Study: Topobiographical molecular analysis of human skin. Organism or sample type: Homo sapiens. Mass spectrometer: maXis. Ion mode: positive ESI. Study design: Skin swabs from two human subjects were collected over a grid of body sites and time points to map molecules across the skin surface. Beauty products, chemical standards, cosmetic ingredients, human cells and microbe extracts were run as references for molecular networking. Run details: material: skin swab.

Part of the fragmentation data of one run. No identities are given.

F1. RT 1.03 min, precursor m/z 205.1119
91.0539 -> 9 / 103.0592 -> 7 / 105.0265 -> 7 / 105.9372 -> 7 / 110.9728 -> 8 / 115.0523 -> 26 / 116.0632 -> 16 / 117.0033 -> 9 / 118.0669 -> 7 / 130.0642 -> 12 / 131.0728 -> 7 / 132.0811 -> 7 / 136.1310 -> 7 / 138.9971 -> 7 / 141.0913 -> 8 / 142.0632 -> 11 / 143.0729 -> 25 / 144.0803 -> 18 / 145.9276 -> 7 / 146.0583 -> 26 / 153.0932 -> 7 / 159.0892 -> 7 / 163.9362 -> 7 / 169.0157 -> 8 / 169.0895 -> 8 / 170.0590 -> 7 / 188.0694 -> 100 / 189.0736 -> 10

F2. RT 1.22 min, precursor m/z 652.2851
174.0153 -> 5 / 211.0411 -> 4 / 211.0902 -> 5 / 266.1653 -> 5 / 271.9806 -> 5 / 279.8875 -> 5 / 314.0313 -> 6 / 317.6923 -> 5 / 318.0290 -> 5 / 320.0605 -> 5 / 336.7495 -> 5 / 337.1043 -> 100 / 337.6696 -> 4 / 338.1060 -> 21 / 339.1166 -> 11 / 397.1168 -> 4 / 412.0822 -> 5 / 423.2568 -> 5 / 428.0564 -> 5 / 429.1019 -> 5 / 434.0670 -> 6 / 540.9191 -> 5 / 540.9515 -> 6

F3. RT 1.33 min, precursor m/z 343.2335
97.9270 -> 5 / 105.0336 -> 63 / 117.0657 -> 5 / 134.9482 -> 5 / 154.9563 -> 5 / 163.0757 -> 95 / 164.0773 -> 16 / 167.0723 -> 5 / 183.0994 -> 100 / 184.1045 -> 8 / 185.1088 -> 4 / 201.0185 -> 5 / 201.1088 -> 5 / 278.9171 -> 5 / 293.0383 -> 7 / 294.1422 -> 5 / 306.2404 -> 5

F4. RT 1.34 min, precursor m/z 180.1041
91.0305 -> 65 / 97.9695 -> 49 / 119.0316 -> 51 / 123.0478 -> 73 / 123.0809 -> 62 / 127.9727 -> 54 / 137.0629 -> 62 / 137.0955 -> 70 / 141.9572 -> 100 / 143.1052 -> 89 / 146.0322 -> 70 / 159.9709 -> 78 / 162.9956 -> 57 / 163.0667 -> 51 / 165.0915 -> 51 / 167.0697 -> 65 / 171.0838 -> 59 / 175.0608 -> 54 / 178.0920 -> 51

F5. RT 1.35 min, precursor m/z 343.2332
105.0340 -> 52 / 133.8854 -> 7 / 163.0764 -> 93 / 164.0802 -> 7 / 178.2319 -> 6 / 181.0849 -> 6 / 183.0984 -> 100 / 183.1712 -> 6 / 184.1031 -> 12 / 218.0333 -> 6 / 219.0445 -> 6 / 220.9940 -> 6 / 257.0865 -> 7 / 283.3008 -> 6

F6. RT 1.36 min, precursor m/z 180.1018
99.9662 -> 35 / 106.0376 -> 38 / 131.0409 -> 35 / 141.9579 -> 32 / 143.1068 -> 100 / 145.1157 -> 30 / 147.0358 -> 30 / 150.0407 -> 28 / 160.0441 -> 38 / 162.0840 -> 32

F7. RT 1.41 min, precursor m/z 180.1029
105.0325 -> 68 / 106.0703 -> 86 / 119.0793 -> 75 / 135.0783 -> 54 / 137.9886 -> 82 / 139.0744 -> 93 / 139.1096 -> 71 / 139.9716 -> 79 / 143.1063 -> 89 / 144.1114 -> 82 / 145.0151 -> 75 / 145.9264 -> 68 / 159.9741 -> 57 / 161.0013 -> 79 / 161.0569 -> 68 / 163.9413 -> 100 / 165.0884 -> 82 / 167.0208 -> 100

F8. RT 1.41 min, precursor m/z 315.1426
105.0339 -> 23 / 149.0596 -> 100 / 150.0641 -> 20 / 151.0638 -> 6 / 157.0876 -> 7 / 160.9913 -> 5 / 183.0985 -> 8 / 184.0926 -> 5 / 211.9287 -> 7 / 245.1051 -> 4 / 254.0794 -> 4 / 261.2220 -> 5 / 267.0483 -> 4 / 267.1230 -> 6 / 270.1113 -> 6 / 297.9772 -> 6

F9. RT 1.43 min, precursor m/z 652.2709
143.1130 -> 6 / 166.1636 -> 6 / 179.0025 -> 5 / 205.0045 -> 5 / 214.0266 -> 5 / 218.0773 -> 5 / 235.0011 -> 5 / 260.0888 -> 5 / 273.1106 -> 7 / 279.9672 -> 5 / 295.9384 -> 5 / 308.1639 -> 5 / 337.1031 -> 100 / 337.1581 -> 5 / 338.1077 -> 23 / 338.1519 -> 5 / 339.1131 -> 10 / 455.2983 -> 5 / 464.0073 -> 5 / 469.8678 -> 6 / 484.3079 -> 5 / 508.1354 -> 5 / 525.9255 -> 5 / 542.6082 -> 5 / 623.6213 -> 6

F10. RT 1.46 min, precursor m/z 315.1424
105.0334 -> 20 / 125.0942 -> 3 / 140.0069 -> 3 / 149.0597 -> 100 / 150.0629 -> 23 / 151.0616 -> 7 / 163.0743 -> 3 / 167.0979 -> 3 / 199.0611 -> 3 / 209.1202 -> 3 / 248.0869 -> 3

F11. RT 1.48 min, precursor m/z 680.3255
206.0877 -> 7 / 224.8741 -> 6 / 227.9257 -> 6 / 233.0999 -> 7 / 238.0253 -> 6 / 249.0242 -> 9 / 285.0907 -> 7 / 307.1874 -> 6 / 317.9970 -> 6 / 322.9732 -> 6 / 337.1052 -> 83 / 338.1085 -> 13 / 344.9870 -> 6 / 363.0060 -> 6 / 365.1342 -> 100 / 366.1400 -> 23 / 367.1089 -> 7 / 367.1451 -> 5 / 426.9134 -> 6 / 453.7807 -> 6 / 477.1105 -> 6 / 524.1306 -> 6 / 537.5807 -> 6 / 636.3724 -> 6

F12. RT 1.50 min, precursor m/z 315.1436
105.0340 -> 45 / 106.0347 -> 4 / 149.0595 -> 100 / 150.0618 -> 10 / 168.9821 -> 6 / 189.0408 -> 5 / 241.0102 -> 5 / 250.9419 -> 6 / 271.1744 -> 6 / 276.0156 -> 5 / 278.0576 -> 6 / 296.0959 -> 6 / 297.1849 -> 5

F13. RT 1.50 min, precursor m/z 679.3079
107.0884 -> 5 / 111.0545 -> 5 / 163.0692 -> 4 / 219.0974 -> 7 / 229.0889 -> 6 / 238.9987 -> 4 / 271.1188 -> 5 / 327.1568 -> 5 / 337.1041 -> 36 / 338.1146 -> 8 / 338.2032 -> 5 / 339.1084 -> 12 / 346.9767 -> 5 / 347.1990 -> 6 / 351.9948 -> 5 / 365.1352 -> 100 / 365.7287 -> 5 / 366.1394 -> 34 / 366.1876 -> 4 / 409.1650 -> 5 / 427.2709 -> 5

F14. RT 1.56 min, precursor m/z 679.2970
110.0739 -> 6 / 136.9348 -> 6 / 213.9830 -> 6 / 267.0645 -> 7 / 315.7141 -> 6 / 318.9941 -> 6 / 337.1034 -> 49 / 338.1082 -> 8 / 339.1053 -> 6 / 365.1339 -> 100 / 366.1410 -> 20 / 367.1389 -> 17 / 381.0527 -> 5 / 423.1625 -> 6 / 424.2512 -> 6 / 560.0122 -> 6 / 575.6474 -> 8 / 619.5464 -> 5 / 672.6277 -> 5

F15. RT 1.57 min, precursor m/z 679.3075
145.0247 -> 7 / 280.9930 -> 6 / 293.0451 -> 6 / 336.9502 -> 6 / 337.1051 -> 58 / 338.1113 -> 14 / 364.2915 -> 7 / 365.1335 -> 100 / 366.1380 -> 31 / 394.7232 -> 7 / 407.1045 -> 5 / 479.9771 -> 7 / 518.1437 -> 6 / 528.6333 -> 7 / 551.0894 -> 5 / 576.1583 -> 6 / 591.7111 -> 7 / 593.6764 -> 6 / 597.2912 -> 6

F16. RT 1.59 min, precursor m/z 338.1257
105.0306 -> 19 / 180.9552 -> 18 / 181.0815 -> 100 / 183.0986 -> 20 / 211.1278 -> 18 / 257.2492 -> 20 / 277.0573 -> 21 / 281.1697 -> 18 / 282.0739 -> 21 / 295.1422 -> 17 / 317.1716 -> 22 / 327.2936 -> 20

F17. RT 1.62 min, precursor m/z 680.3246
109.0666 -> 6 / 170.9755 -> 5 / 195.9873 -> 6 / 214.0907 -> 6 / 267.0548 -> 7 / 337.1037 -> 49 / 337.1461 -> 5 / 338.1042 -> 16 / 365.1337 -> 100 / 366.1380 -> 25 / 367.1324 -> 13 / 368.1457 -> 10 / 401.1048 -> 6 / 427.0983 -> 6 / 429.4685 -> 6 / 435.4558 -> 7 / 493.0416 -> 7 / 526.0214 -> 6 / 528.1166 -> 6 / 532.0903 -> 6 / 544.0543 -> 8 / 561.0715 -> 7 / 637.3309 -> 6

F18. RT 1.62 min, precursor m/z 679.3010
155.9875 -> 4 / 195.1918 -> 4 / 196.1792 -> 4 / 207.9844 -> 4 / 219.1061 -> 5 / 221.0470 -> 4 / 335.2148 -> 5 / 337.1029 -> 53 / 338.1066 -> 19 / 339.1073 -> 4 / 347.0394 -> 4 / 363.8890 -> 4 / 365.1356 -> 100 / 366.1423 -> 17 / 367.1378 -> 5 / 375.1757 -> 4 / 376.9919 -> 5 / 378.8782 -> 4 / 381.0914 -> 4 / 393.1679 -> 5 / 396.1106 -> 4 / 441.2879 -> 4 / 463.4504 -> 4 / 490.0392 -> 4 / 493.5314 -> 4 / 515.0430 -> 5 / 516.8902 -> 4 / 564.1272 -> 4

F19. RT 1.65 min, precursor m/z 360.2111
105.0330 -> 46 / 125.0228 -> 6 / 128.9642 -> 7 / 138.9806 -> 5 / 140.0423 -> 5 / 145.0677 -> 6 / 163.0753 -> 100 / 164.0808 -> 12 / 181.0914 -> 6 / 197.0463 -> 5 / 199.0498 -> 6 / 208.1135 -> 7 / 210.0657 -> 7 / 321.1532 -> 8

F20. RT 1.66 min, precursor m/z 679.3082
218.0862 -> 5 / 247.0764 -> 4 / 253.0124 -> 4 / 259.0413 -> 5 / 292.1199 -> 4 / 321.0715 -> 4 / 337.1065 -> 37 / 338.1032 -> 14 / 340.1843 -> 5 / 365.1347 -> 100 / 366.1389 -> 16 / 367.1395 -> 5 / 380.7695 -> 4 / 383.8954 -> 4 / 397.0850 -> 4 / 487.0467 -> 5 / 501.6083 -> 4 / 503.2886 -> 4 / 528.7291 -> 4 / 590.6280 -> 5 / 603.7520 -> 4 / 675.8082 -> 4

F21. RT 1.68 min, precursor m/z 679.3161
105.0326 -> 9 / 216.0999 -> 6 / 321.2211 -> 7 / 337.1060 -> 56 / 338.1083 -> 6 / 339.0966 -> 5 / 341.0687 -> 7 / 344.1713 -> 7 / 365.1341 -> 100 / 366.1407 -> 33 / 367.1387 -> 8 / 417.0292 -> 8 / 423.0849 -> 7 / 494.2166 -> 6 / 506.6754 -> 7 / 515.1561 -> 6 / 594.5097 -> 6 / 622.6237 -> 7 / 670.9581 -> 8

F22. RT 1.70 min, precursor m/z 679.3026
130.9794 -> 3 / 163.0818 -> 3 / 165.0863 -> 4 / 255.9718 -> 4 / 261.1011 -> 3 / 299.1074 -> 3 / 329.0439 -> 4 / 337.1058 -> 62 / 338.1114 -> 13 / 339.1178 -> 3 / 353.1857 -> 3 / 364.9785 -> 3 / 365.1353 -> 100 / 366.1378 -> 24 / 367.1407 -> 4 / 391.1520 -> 4 / 396.0791 -> 3 / 407.0239 -> 3 / 441.0165 -> 3 / 448.0721 -> 3 / 479.1189 -> 4 / 516.0138 -> 4 / 548.0685 -> 4 / 593.5258 -> 3 / 663.8384 -> 3

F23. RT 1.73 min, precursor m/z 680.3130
110.0677 -> 6 / 220.0697 -> 6 / 335.2367 -> 5 / 336.3881 -> 6 / 337.1044 -> 50 / 338.1092 -> 17 / 339.1086 -> 9 / 365.1347 -> 100 / 366.1411 -> 29 / 367.1507 -> 5 / 381.0255 -> 5 / 407.0520 -> 5 / 418.4799 -> 5 / 443.4710 -> 5 / 451.0189 -> 6 / 514.9168 -> 5 / 550.7717 -> 5

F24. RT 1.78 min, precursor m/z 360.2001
105.0328 -> 29 / 106.0335 -> 6 / 124.0423 -> 7 / 132.1060 -> 6 / 152.9775 -> 7 / 163.0760 -> 100 / 164.0778 -> 23 / 181.0489 -> 5 / 246.0430 -> 8 / 287.7322 -> 9 / 324.8699 -> 8

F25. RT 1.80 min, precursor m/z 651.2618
131.9872 -> 4 / 161.0266 -> 6 / 189.0245 -> 5 / 197.0130 -> 5 / 199.0696 -> 4 / 225.0501 -> 5 / 255.9210 -> 5 / 282.9829 -> 5 / 337.1030 -> 100 / 337.2057 -> 6 / 337.7902 -> 5 / 338.1079 -> 18 / 339.1148 -> 11 / 354.2329 -> 5 / 365.1440 -> 3 / 446.1258 -> 5 / 495.0879 -> 5 / 574.2412 -> 6 / 581.5112 -> 5 / 581.7366 -> 5 / 605.2235 -> 4

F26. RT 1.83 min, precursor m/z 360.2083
105.0338 -> 34 / 149.9797 -> 5 / 152.1817 -> 6 / 163.0751 -> 100 / 164.0784 -> 10 / 171.1367 -> 5 / 191.0527 -> 6 / 197.1105 -> 6 / 226.1311 -> 5 / 240.0849 -> 6 / 243.1044 -> 5 / 255.1294 -> 6 / 311.1703 -> 5 / 316.0215 -> 5

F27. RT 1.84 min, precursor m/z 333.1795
77.0439 -> 5 / 98.9746 -> 9 / 105.0341 -> 20 / 109.0313 -> 5 / 149.0589 -> 100 / 150.0648 -> 10 / 155.1072 -> 4 / 167.0670 -> 6 / 224.0608 -> 5 / 231.0612 -> 4 / 267.1229 -> 5 / 272.0558 -> 4 / 273.9416 -> 5 / 292.1096 -> 4 / 300.2639 -> 4 / 311.1940 -> 4 / 317.6779 -> 6

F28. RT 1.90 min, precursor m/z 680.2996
110.8890 -> 6 / 140.0680 -> 6 / 181.0540 -> 5 / 197.0072 -> 7 / 222.0918 -> 5 / 234.9888 -> 6 / 236.1179 -> 6 / 259.0508 -> 6 / 271.9082 -> 7 / 277.0073 -> 6 / 287.8197 -> 5 / 320.9644 -> 5 / 335.1829 -> 6 / 337.1028 -> 54 / 337.1434 -> 8 / 337.2164 -> 5 / 338.1080 -> 17 / 365.1349 -> 100 / 366.1341 -> 28 / 367.1350 -> 11 / 456.5505 -> 6 / 502.0980 -> 7 / 527.5727 -> 6 / 530.1013 -> 6 / 551.1309 -> 7 / 563.9101 -> 7 / 574.7888 -> 7 / 620.9922 -> 6

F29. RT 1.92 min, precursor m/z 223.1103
99.0419 -> 47 / 105.0346 -> 55 / 115.0714 -> 41 / 121.0992 -> 45 / 138.9596 -> 43 / 139.9646 -> 39 / 141.9582 -> 61 / 144.0613 -> 47 / 146.0561 -> 51 / 147.1250 -> 39 / 149.0559 -> 43 / 153.0636 -> 43 / 157.0174 -> 45 / 163.0489 -> 65 / 165.1681 -> 45 / 168.9743 -> 43 / 169.0079 -> 47 / 180.1429 -> 43 / 181.0434 -> 51 / 197.1302 -> 59 / 205.0832 -> 98 / 207.0966 -> 41 / 221.0747 -> 100

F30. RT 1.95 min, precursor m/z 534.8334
105.0346 -> 9 / 126.0536 -> 9 / 127.0846 -> 7 / 129.1024 -> 8 / 143.1154 -> 8 / 149.0583 -> 11 / 155.0775 -> 12 / 157.0896 -> 9 / 186.1188 -> 7 / 187.0694 -> 8 / 223.0910 -> 10 / 225.1037 -> 7 / 251.0931 -> 7 / 337.1020 -> 100 / 338.1069 -> 18 / 339.1105 -> 10 / 341.0943 -> 7 / 358.1731 -> 7 / 380.2252 -> 13 / 381.2274 -> 7 / 391.7304 -> 9 / 399.1201 -> 8 / 458.8222 -> 10 / 468.8081 -> 8 / 477.2808 -> 9 / 520.5496 -> 8 / 521.0441 -> 7 / 526.3041 -> 9

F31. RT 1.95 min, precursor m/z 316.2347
99.0478 -> 5 / 100.0476 -> 4 / 105.0348 -> 20 / 106.0375 -> 10 / 110.0677 -> 6 / 139.0768 -> 6 / 149.0607 -> 100 / 150.0664 -> 20 / 171.0977 -> 8 / 181.0300 -> 5 / 191.1105 -> 4 / 199.1790 -> 5 / 209.1532 -> 4 / 216.1226 -> 5 / 219.0591 -> 6 / 219.1239 -> 5 / 223.0263 -> 4 / 227.0590 -> 5 / 234.0784 -> 7 / 241.0132 -> 5 / 250.0419 -> 6 / 260.1433 -> 4 / 261.1255 -> 5 / 297.1403 -> 5 / 305.1104 -> 5

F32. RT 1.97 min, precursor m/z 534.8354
126.0555 -> 10 / 130.0504 -> 8 / 147.0864 -> 11 / 172.1292 -> 7 / 199.0387 -> 9 / 205.0500 -> 8 / 223.0939 -> 11 / 245.1331 -> 7 / 275.0782 -> 7 / 284.1865 -> 7 / 303.0890 -> 8 / 309.1491 -> 8 / 312.1700 -> 8 / 337.1027 -> 100 / 338.1021 -> 15 / 350.0985 -> 7 / 365.1341 -> 9 / 366.1345 -> 8 / 369.1194 -> 9 / 383.1672 -> 7 / 384.1018 -> 7 / 391.1207 -> 7 / 433.0939 -> 8 / 475.2534 -> 8 / 487.0510 -> 9 / 490.2640 -> 8 / 499.3174 -> 8 / 514.9485 -> 8

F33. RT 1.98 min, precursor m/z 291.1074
103.0562 -> 3 / 106.0375 -> 3 / 119.0489 -> 8 / 123.0435 -> 68 / 127.0409 -> 3 / 137.0214 -> 4 / 139.0390 -> 100 / 140.0428 -> 11 / 147.0434 -> 25 / 148.0455 -> 8 / 151.0409 -> 5 / 161.0567 -> 5 / 165.0543 -> 20 / 169.0533 -> 4 / 174.0231 -> 4 / 179.0756 -> 4 / 181.0458 -> 4 / 189.0618 -> 8 / 192.0379 -> 3 / 205.0891 -> 6 / 207.0651 -> 15 / 208.0681 -> 5 / 249.0430 -> 4 / 249.0762 -> 4 / 256.0673 -> 3 / 273.0416 -> 4 / 273.0739 -> 6 / 289.1348 -> 5

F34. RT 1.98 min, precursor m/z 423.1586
119.0511 -> 6 / 122.9904 -> 6 / 123.0442 -> 30 / 127.0319 -> 6 / 139.0388 -> 42 / 143.0502 -> 6 / 145.0821 -> 6 / 147.0429 -> 11 / 150.1088 -> 6 / 152.0788 -> 6 / 165.0558 -> 7 / 194.0713 -> 7 / 198.0329 -> 6 / 207.0628 -> 6 / 214.1197 -> 7 / 223.0921 -> 21 / 223.9805 -> 6 / 224.0977 -> 9 / 225.1086 -> 19 / 249.0586 -> 6 / 263.0053 -> 6 / 273.0697 -> 6 / 285.0839 -> 7 / 291.0856 -> 100 / 292.0893 -> 24 / 404.1529 -> 9 / 407.1740 -> 8 / 414.9933 -> 8

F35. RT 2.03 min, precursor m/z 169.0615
93.0275 -> 5 / 95.0501 -> 4 / 95.0850 -> 7 / 97.0318 -> 5 / 98.0648 -> 5 / 99.0478 -> 6 / 109.0278 -> 15 / 109.0643 -> 14 / 109.1060 -> 4 / 111.0086 -> 7 / 111.0430 -> 7 / 122.1011 -> 5 / 125.0607 -> 9 / 125.0941 -> 6 / 126.0316 -> 29 / 127.0345 -> 6 / 130.0118 -> 5 / 141.0543 -> 100 / 141.0817 -> 5 / 141.9711 -> 5 / 142.0602 -> 7 / 143.0547 -> 6 / 147.0237 -> 6 / 150.1259 -> 5 / 151.0368 -> 16 / 154.9710 -> 5 / 159.0470 -> 6 / 166.9848 -> 7

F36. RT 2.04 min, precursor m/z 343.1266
95.0133 -> 6 / 99.0418 -> 8 / 105.0342 -> 37 / 106.0395 -> 19 / 110.0364 -> 7 / 124.1175 -> 6 / 127.0409 -> 6 / 135.0420 -> 7 / 135.9361 -> 9 / 138.0399 -> 6 / 150.0601 -> 6 / 155.0725 -> 6 / 163.0753 -> 100 / 164.0763 -> 11 / 165.0837 -> 6 / 181.0477 -> 38 / 183.0581 -> 6 / 191.0500 -> 6 / 207.0708 -> 7 / 239.1093 -> 7 / 274.1292 -> 6 / 283.0764 -> 6 / 294.1760 -> 6 / 305.1555 -> 8 / 310.1812 -> 6 / 316.9908 -> 6 / 325.0905 -> 11 / 325.1888 -> 6

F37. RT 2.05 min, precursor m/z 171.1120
109.0291 -> 24 / 109.0624 -> 5 / 109.1060 -> 11 / 110.0344 -> 7 / 111.0076 -> 19 / 111.0440 -> 7 / 112.9906 -> 14 / 115.9775 -> 6 / 124.0133 -> 7 / 125.0619 -> 24 / 126.0296 -> 26 / 127.0358 -> 7 / 133.0698 -> 7 / 139.0369 -> 6 / 140.0515 -> 6 / 141.0552 -> 100 / 142.0585 -> 27 / 149.9432 -> 7 / 149.9748 -> 6 / 150.0601 -> 8 / 151.0419 -> 6 / 151.0750 -> 6 / 154.0232 -> 11 / 155.0403 -> 7 / 156.9974 -> 6 / 168.9716 -> 6 / 169.0484 -> 81 / 169.0867 -> 7

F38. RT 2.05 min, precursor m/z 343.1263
98.0313 -> 8 / 105.0339 -> 42 / 132.9781 -> 8 / 140.0421 -> 9 / 147.0405 -> 14 / 163.0757 -> 100 / 164.0794 -> 17 / 181.0503 -> 23 / 182.0498 -> 13 / 193.0460 -> 12 / 199.0555 -> 12 / 212.1052 -> 7 / 219.1150 -> 7 / 227.1728 -> 7 / 229.1279 -> 9 / 259.0476 -> 7 / 261.0644 -> 7 / 283.0497 -> 7 / 283.0931 -> 7 / 287.0781 -> 7 / 294.1044 -> 7 / 294.1862 -> 8 / 294.9711 -> 7 / 304.0415 -> 7 / 317.0991 -> 8 / 325.0916 -> 13 / 326.6965 -> 10 / 341.1066 -> 7

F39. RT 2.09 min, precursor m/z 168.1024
97.0298 -> 3 / 103.0436 -> 8 / 107.0914 -> 4 / 109.0649 -> 5 / 111.0087 -> 9 / 112.0449 -> 8 / 117.0905 -> 26 / 121.0474 -> 4 / 125.0579 -> 5 / 126.0310 -> 4 / 129.0224 -> 5 / 131.1066 -> 16 / 132.0594 -> 13 / 132.1082 -> 3 / 139.0720 -> 5 / 141.0583 -> 5 / 146.0441 -> 3 / 147.0317 -> 4 / 149.1173 -> 100 / 150.1211 -> 11 / 166.1389 -> 3

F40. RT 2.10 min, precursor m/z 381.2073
97.9959 -> 6 / 112.9924 -> 5 / 115.0052 -> 6 / 127.0050 -> 8 / 129.0200 -> 7 / 130.9951 -> 5 / 133.0240 -> 6 / 140.0704 -> 6 / 165.0403 -> 9 / 166.0457 -> 6 / 187.0694 -> 6 / 202.0713 -> 7 / 205.0725 -> 9 / 211.0698 -> 6 / 216.0840 -> 9 / 223.0836 -> 8 / 233.0683 -> 100 / 235.0962 -> 11 / 251.0811 -> 40 / 252.0790 -> 10 / 265.1119 -> 6 / 280.0903 -> 6 / 325.0885 -> 5 / 335.1730 -> 15 / 336.1797 -> 9 / 346.1032 -> 9 / 370.1935 -> 6 / 379.1226 -> 6

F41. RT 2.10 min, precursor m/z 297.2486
117.0908 -> 37 / 125.0630 -> 7 / 125.0941 -> 6 / 129.0907 -> 6 / 131.1073 -> 33 / 132.1118 -> 7 / 133.0813 -> 6 / 136.0733 -> 7 / 149.1165 -> 100 / 150.1248 -> 15 / 168.0917 -> 12 / 177.1146 -> 7 / 178.0885 -> 6 / 193.0864 -> 8 / 205.0785 -> 6 / 208.0734 -> 6 / 211.1016 -> 8 / 213.1055 -> 9 / 217.1123 -> 7 / 221.0471 -> 6 / 222.0563 -> 8 / 225.1097 -> 7 / 235.0559 -> 6 / 239.2371 -> 6 / 257.2492 -> 6 / 275.2647 -> 7 / 282.0571 -> 6 / 283.0297 -> 7

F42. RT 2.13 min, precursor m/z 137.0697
81.0530 -> 39 / 91.0551 -> 49 / 96.9976 -> 47 / 103.0415 -> 59 / 112.0448 -> 100 / 117.9343 -> 45 / 121.0510 -> 57 / 122.0358 -> 47 / 124.8941 -> 43 / 128.0154 -> 63 / 129.0222 -> 75 / 133.0263 -> 41

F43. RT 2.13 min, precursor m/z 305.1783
94.0429 -> 7 / 98.0097 -> 4 / 105.0326 -> 4 / 110.0781 -> 6 / 122.0366 -> 22 / 128.0627 -> 5 / 129.0998 -> 4 / 135.0428 -> 5 / 137.0596 -> 100 / 138.0634 -> 20 / 150.0261 -> 4 / 152.0621 -> 13 / 153.0708 -> 13 / 157.0672 -> 5 / 171.0978 -> 5 / 172.0719 -> 4 / 181.0677 -> 9 / 183.0743 -> 5 / 191.0556 -> 5 / 198.0650 -> 5 / 213.0936 -> 6 / 228.1690 -> 5 / 241.0828 -> 12 / 242.0949 -> 8 / 261.9939 -> 5 / 269.1874 -> 5 / 273.1117 -> 11 / 274.1119 -> 6

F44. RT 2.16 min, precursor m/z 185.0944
74.9449 -> 4 / 92.1303 -> 4 / 95.0139 -> 4 / 110.0340 -> 4 / 111.0412 -> 6 / 123.0103 -> 4 / 123.0443 -> 4 / 123.0820 -> 4 / 124.8630 -> 4 / 125.0600 -> 29 / 125.0964 -> 4 / 126.0210 -> 4 / 131.0318 -> 4 / 139.0370 -> 4 / 140.0469 -> 5 / 142.0649 -> 4 / 145.0750 -> 5 / 150.9310 -> 4 / 153.0544 -> 100 / 154.0615 -> 45 / 155.0645 -> 14 / 159.9705 -> 5 / 161.0645 -> 4 / 165.0905 -> 4 / 170.0570 -> 11 / 171.0588 -> 4 / 176.0856 -> 4 / 183.0696 -> 4

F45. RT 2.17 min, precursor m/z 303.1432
94.0407 -> 16 / 114.9754 -> 8 / 122.0346 -> 22 / 128.0649 -> 10 / 133.0814 -> 7 / 135.1145 -> 8 / 137.0602 -> 100 / 138.0627 -> 12 / 139.1542 -> 7 / 141.0674 -> 7 / 143.1167 -> 14 / 149.0582 -> 7 / 152.0616 -> 7 / 153.0656 -> 8 / 154.0591 -> 9 / 169.0984 -> 8 / 171.1134 -> 10 / 173.0906 -> 8 / 177.0632 -> 14 / 195.0142 -> 9 / 213.0486 -> 9 / 242.0392 -> 9 / 269.0276 -> 9 / 269.1743 -> 11 / 269.9839 -> 9 / 273.1132 -> 7 / 286.1089 -> 9 / 301.1053 -> 11

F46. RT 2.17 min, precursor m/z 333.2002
105.0305 -> 12 / 128.1077 -> 6 / 137.0601 -> 7 / 149.0599 -> 100 / 150.0613 -> 26 / 152.0494 -> 7 / 153.0538 -> 7 / 157.0274 -> 7 / 167.0756 -> 9 / 168.0683 -> 6 / 170.9954 -> 7 / 181.0806 -> 6 / 182.0776 -> 7 / 187.0605 -> 7 / 202.1279 -> 6 / 206.1534 -> 7 / 209.0038 -> 7 / 247.0867 -> 9 / 249.0462 -> 9 / 255.0947 -> 6 / 260.0632 -> 7 / 267.1074 -> 8 / 303.1237 -> 7 / 311.6609 -> 7 / 315.1252 -> 17 / 316.1167 -> 11 / 324.1607 -> 7 / 331.2082 -> 12

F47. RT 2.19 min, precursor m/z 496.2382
123.0434 -> 4 / 125.0575 -> 11 / 133.0485 -> 8 / 153.0538 -> 25 / 154.0624 -> 12 / 170.0571 -> 17 / 185.0808 -> 100 / 186.0853 -> 10 / 187.0850 -> 5 / 209.0835 -> 6 / 241.0905 -> 4 / 251.0878 -> 6 / 259.0845 -> 4 / 263.0711 -> 4 / 281.1015 -> 12 / 283.1563 -> 4 / 299.1126 -> 7 / 312.1118 -> 5 / 317.1231 -> 4 / 318.1365 -> 4 / 329.1162 -> 4 / 337.1012 -> 6 / 347.0249 -> 5 / 347.1346 -> 12 / 348.1319 -> 4 / 348.1604 -> 4 / 416.1202 -> 5 / 433.1124 -> 4

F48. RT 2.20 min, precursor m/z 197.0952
95.0463 -> 8 / 99.0458 -> 7 / 105.0332 -> 7 / 108.0206 -> 17 / 110.0377 -> 13 / 112.0457 -> 11 / 119.0424 -> 7 / 125.0596 -> 38 / 126.0590 -> 12 / 135.1168 -> 9 / 137.0629 -> 9 / 143.0536 -> 7 / 149.0542 -> 8 / 151.0396 -> 100 / 151.0750 -> 9 / 152.0449 -> 13 / 153.0513 -> 10 / 153.0981 -> 9 / 163.0807 -> 8 / 166.0509 -> 7 / 169.9631 -> 9 / 172.0458 -> 8 / 172.1475 -> 8 / 176.0618 -> 7 / 179.0709 -> 47 / 179.1036 -> 8 / 180.0709 -> 10 / 181.0868 -> 18

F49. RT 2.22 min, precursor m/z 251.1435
105.0341 -> 100 / 118.0877 -> 50 / 130.0617 -> 60 / 131.0546 -> 55 / 132.0854 -> 47 / 152.0690 -> 62 / 159.0146 -> 47 / 175.0712 -> 60 / 184.0954 -> 70 / 187.0341 -> 52 / 187.0665 -> 47 / 189.0190 -> 50 / 190.1360 -> 55 / 191.0591 -> 67 / 193.0874 -> 55 / 195.0975 -> 50 / 198.1309 -> 55 / 201.0495 -> 47 / 203.0395 -> 47 / 204.0405 -> 50 / 206.0849 -> 65 / 221.0524 -> 77 / 222.0505 -> 70 / 233.0700 -> 88 / 234.0663 -> 52 / 234.9920 -> 60 / 235.0560 -> 82 / 249.0431 -> 52

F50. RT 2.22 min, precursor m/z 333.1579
105.0336 -> 35 / 122.0379 -> 9 / 123.0438 -> 15 / 137.0023 -> 6 / 137.0594 -> 87 / 138.0659 -> 8 / 149.0592 -> 100 / 150.0625 -> 24 / 151.0357 -> 11 / 161.0650 -> 8 / 163.0777 -> 7 / 165.0664 -> 6 / 167.0706 -> 89 / 168.0710 -> 10 / 169.0648 -> 9 / 176.0645 -> 7 / 188.0708 -> 9 / 189.0819 -> 7 / 205.0993 -> 10 / 207.0537 -> 11 / 211.0757 -> 11 / 243.1044 -> 11 / 267.0990 -> 6 / 271.2858 -> 7 / 283.0972 -> 6 / 303.1252 -> 22 / 304.1240 -> 10 / 315.1296 -> 7

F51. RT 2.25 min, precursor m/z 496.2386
95.0114 -> 6 / 115.0383 -> 11 / 125.0610 -> 22 / 133.0493 -> 11 / 153.0544 -> 33 / 154.0619 -> 17 / 166.0636 -> 5 / 170.0575 -> 16 / 178.0673 -> 6 / 182.0554 -> 8 / 185.0808 -> 100 / 186.0846 -> 9 / 194.0545 -> 7 / 197.0797 -> 8 / 209.0810 -> 32 / 227.0903 -> 50 / 228.0936 -> 9 / 251.0903 -> 9 / 263.0826 -> 6 / 281.1010 -> 28 / 299.1109 -> 16 / 300.1250 -> 7 / 311.1126 -> 7 / 317.1240 -> 28 / 340.0816 -> 6 / 347.1331 -> 12 / 351.1001 -> 7 / 453.1303 -> 11
